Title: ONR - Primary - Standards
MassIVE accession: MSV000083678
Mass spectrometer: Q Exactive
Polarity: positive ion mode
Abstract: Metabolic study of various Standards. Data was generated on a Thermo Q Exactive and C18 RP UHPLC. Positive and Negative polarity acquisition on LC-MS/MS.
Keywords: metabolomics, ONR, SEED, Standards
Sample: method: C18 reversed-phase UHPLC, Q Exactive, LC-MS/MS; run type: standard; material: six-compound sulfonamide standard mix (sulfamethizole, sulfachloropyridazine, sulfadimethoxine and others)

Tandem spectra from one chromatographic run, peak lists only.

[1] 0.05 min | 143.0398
> 30 %: [120.0238; 84.9599]
10–30 %: [97.0078]
≤ 10 %: [102.9705; 102.0131; 88.0234; 79.0181; 78.9974; 60.9869; 60.9582]

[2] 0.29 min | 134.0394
> 30 %: [134.0394; 120.0238; 111.0234; 97.0077; 84.9599; 75.9357]
10–30 %: [116.9622; 115.9646; 93.9461; 74.9379]

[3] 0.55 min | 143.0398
> 30 %: [120.0237; 84.9599]
10–30 %: [97.0077]
≤ 10 %: [102.9703; 102.0132; 79.0182; 78.9973; 60.9870; 60.9582]

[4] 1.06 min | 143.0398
> 30 %: [120.0238; 84.9599]
10–30 %: [97.0077]
≤ 10 %: [143.0397; 102.9703; 102.0132; 78.9973; 60.9870; 60.9582]

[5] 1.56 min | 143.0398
> 30 %: [120.0238; 84.9599]
10–30 %: [97.0077]
≤ 10 %: [120.9810; 102.9704; 102.0132; 79.0181; 78.9973; 60.9869; 60.9582]

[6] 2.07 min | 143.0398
> 30 %: [120.0237]
10–30 %: [97.0077; 84.9599]
≤ 10 %: [143.0400; 102.9704; 102.0132; 79.0182; 78.9973; 60.9870; 60.9582]

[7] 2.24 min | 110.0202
> 30 %: [87.0042]
10–30 %: [81.0700]
≤ 10 %: [77.9990; 69.0452]

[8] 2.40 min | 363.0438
> 30 %: [363.0439; 353.0599; 335.0495]
10–30 %: [208.0403]
≤ 10 %: [354.0642; 336.0535; 317.0403; 186.1667; 180.0450; 104.0128]

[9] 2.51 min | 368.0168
> 30 %: [344.9997]
10–30 %: [363.0099; 326.9889]
≤ 10 %: [290.0113; 272.0009; 158.0264; 113.9087; 97.9757; 89.0602; 58.9954]

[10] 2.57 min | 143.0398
> 30 %: [120.0238]
10–30 %: [97.0078; 84.9599]
≤ 10 %: [143.0398; 102.9704; 102.0131; 79.0183; 78.9973; 60.9870; 60.9582]

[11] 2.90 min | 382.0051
> 30 %: [358.9899]
10–30 %: [377.0005; 340.9796]
≤ 10 %: [282.1977; 263.8093; 104.9151]

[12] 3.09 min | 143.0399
> 30 %: [120.0238]
10–30 %: [97.0078; 84.9599]
≤ 10 %: [102.9704; 102.0131; 78.9973; 60.9870; 60.9582]

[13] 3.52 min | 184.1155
> 30 %: [161.1000; 95.0160; 84.9599; 60.9582]
10–30 %: [102.9703; 101.9844; 81.0701; 79.0212]
≤ 10 %: [143.9969; 93.0370]

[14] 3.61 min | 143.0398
> 30 %: [120.0238]
10–30 %: [97.0077; 84.9599]
≤ 10 %: [143.0398; 102.0131; 88.0233; 79.0181; 78.9972; 60.9870; 60.9582]

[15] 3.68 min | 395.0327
> 30 %: [385.0494; 367.0385]
10–30 %: [355.0465]
≤ 10 %: [313.3413; 178.1010; 157.8552; 145.8463; 122.8400]

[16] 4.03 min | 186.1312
> 30 %: [163.1147; 93.0367; 88.0216; 84.9599; 79.0212]
10–30 %: [145.1042; 107.0525; 95.0161; 75.0263; 61.0109]

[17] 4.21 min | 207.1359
> 30 %: [84.9599]
10–30 %: [143.9970; 125.9864; 102.9704]
≤ 10 %: [207.1365; 162.0077; 120.9811]

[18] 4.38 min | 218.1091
> 30 %: [218.1093]
10–30 %: [203.0857]
≤ 10 %: [204.0891; 202.0782]

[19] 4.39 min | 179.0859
> 30 %: [179.0856]
10–30 %: [97.9914; 56.9653]
≤ 10 %: [155.9749; 134.0129; 119.0495; 116.0020; 113.9636; 91.0543]

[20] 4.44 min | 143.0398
> 30 %: [120.0237; 79.0181]
10–30 %: [97.0077; 88.0233; 84.9599; 60.9582]
≤ 10 %: [102.0132; 78.9973; 70.0129; 56.9652]

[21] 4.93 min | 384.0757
> 30 %: [384.0759; 316.0850]
10–30 %: [346.0961; 328.0849]
≤ 10 %: [78.9864; 67.9252]

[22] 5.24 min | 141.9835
> 30 %: [120.0238; 118.9675; 88.0233; 79.0181]
10–30 %: [97.0078; 72.9376; 70.0129; 60.9582; 59.9307]
≤ 10 %: [113.9638]

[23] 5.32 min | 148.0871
> 30 %: [148.0869]
10–30 %: [130.0292; 121.0289]
≤ 10 %: [124.9684; 124.0151; 108.0566; 64.9278]

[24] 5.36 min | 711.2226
> 30 %: [398.0916]
10–30 %: [416.1020; 316.0858]
≤ 10 %: [399.0949; 370.0603; 360.0752; 334.0942; 328.0859; 298.0740; 276.0911]

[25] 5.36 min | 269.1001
> 30 %: [269.1000]
10–30 %: [213.1105; 212.1072; 184.1122]
≤ 10 %: [240.1016; 185.1155]

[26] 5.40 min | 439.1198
> 30 %: [398.0917; 316.0856]
10–30 %: [416.1021; 399.0954; 276.0908]
≤ 10 %: [370.0595; 334.0967; 328.0863; 298.0751; 258.0797]

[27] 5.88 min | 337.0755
> 30 %: [337.0741]
≤ 10 %: [299.0612; 275.1962]

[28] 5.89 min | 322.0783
> 30 %: [299.0616]
10–30 %: [300.0637; 283.0308; 281.0527]
≤ 10 %: [299.0934; 267.7473; 89.0601; 74.9861; 51.0379]

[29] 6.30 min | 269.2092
> 30 %: [269.2088]
≤ 10 %: [186.9474; 122.0631]

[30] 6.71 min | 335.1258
> 30 %: [335.1258]
≤ 10 %: [333.3199; 181.1244; 130.0498; 70.9488; 55.9630; 53.9214]

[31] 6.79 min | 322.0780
> 30 %: [299.0615]
10–30 %: [300.0629; 283.0308; 281.0494]
≤ 10 %: [265.3159; 253.7241; 197.2427; 176.1125; 155.8790]

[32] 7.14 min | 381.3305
> 30 %: [381.3310]
10–30 %: [145.0434; 129.0477]
≤ 10 %: [225.8943; 76.8788; 72.0198; 53.9598]

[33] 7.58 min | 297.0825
> 30 %: [283.0295; 232.9289]
10–30 %: [281.0519; 268.9834; 266.9991; 91.0580; 54.9823]
≤ 10 %: [77.0227]

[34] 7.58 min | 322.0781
> 30 %: [299.0617]
10–30 %: [300.0616; 283.0301; 281.0515]
≤ 10 %: [299.3182; 299.0273; 233.0832; 91.0578]

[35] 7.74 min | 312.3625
> 30 %: [312.3623]
10–30 %: [248.9013]
≤ 10 %: [266.9121; 174.9004; 84.9598; 60.0813]

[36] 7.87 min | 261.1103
> 30 %: [261.1086]
10–30 %: [227.6993; 191.0367; 121.7082; 82.6790; 62.2121; 60.3904; 59.4708; 52.4399]

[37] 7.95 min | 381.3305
> 30 %: [381.3304]
10–30 %: [145.0428; 129.0479]
≤ 10 %: [363.3188; 327.9142; 228.2379; 159.9619]

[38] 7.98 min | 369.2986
> 30 %: [369.2972]
≤ 10 %: [350.0723; 292.3308; 225.1633; 153.8325; 67.0256]

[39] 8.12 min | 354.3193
> 30 %: [331.3029; 313.2938; 131.0889; 117.0735; 95.0160; 93.0367; 79.0211; 77.0055; 75.0264; 61.0109]

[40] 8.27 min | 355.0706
> 30 %: [355.0703; 285.0097; 91.0575; 73.0471]
10–30 %: [268.9786; 131.0886; 117.0732; 95.0160; 93.0368; 79.0213]

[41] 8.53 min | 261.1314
> 30 %: [261.1313]
≤ 10 %: [67.9538; 63.0665; 58.0657]

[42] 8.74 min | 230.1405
> 30 %: [230.1423]
10–30 %: [189.1131; 148.0872; 58.0656]
≤ 10 %: [219.7993; 149.0825]

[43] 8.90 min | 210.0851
> 30 %: [146.9615; 128.9509]
10–30 %: [151.0482; 117.9596]
≤ 10 %: [169.9769; 168.0765; 152.0064; 150.0664; 119.9573; 88.9684]

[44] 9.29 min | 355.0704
> 30 %: [355.0715; 285.0097; 91.0574; 73.0473]
≤ 10 %: [119.8753; 103.0757]

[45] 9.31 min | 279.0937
> 30 %: [279.0936]
10–30 %: [219.0572; 204.0439; 105.0701]
≤ 10 %: [263.1219; 233.1340; 232.9075; 163.0041; 133.9621; 91.0546]

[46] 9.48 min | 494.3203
> 30 %: [421.2315; 365.1689; 309.1053; 253.0426; 57.0704]
≤ 10 %: [353.0920; 283.2902; 236.1987; 211.0209; 52.0480]

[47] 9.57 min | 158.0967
> 30 %: [158.0967]
10–30 %: [102.0915]
≤ 10 %: [117.9595; 80.0014; 57.0703; 50.9330]

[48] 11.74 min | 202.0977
> 30 %: [131.9744; 113.9639]
10–30 %: [163.0972]
≤ 10 %: [187.0991; 186.1033; 163.0856; 162.1027; 154.9904; 112.9671; 72.9374]

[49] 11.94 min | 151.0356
> 30 %: [129.9791; 112.9669; 111.9685; 71.9406; 70.9422]
10–30 %: [130.9773; 88.9525; 88.0044; 71.9522; 70.9582]
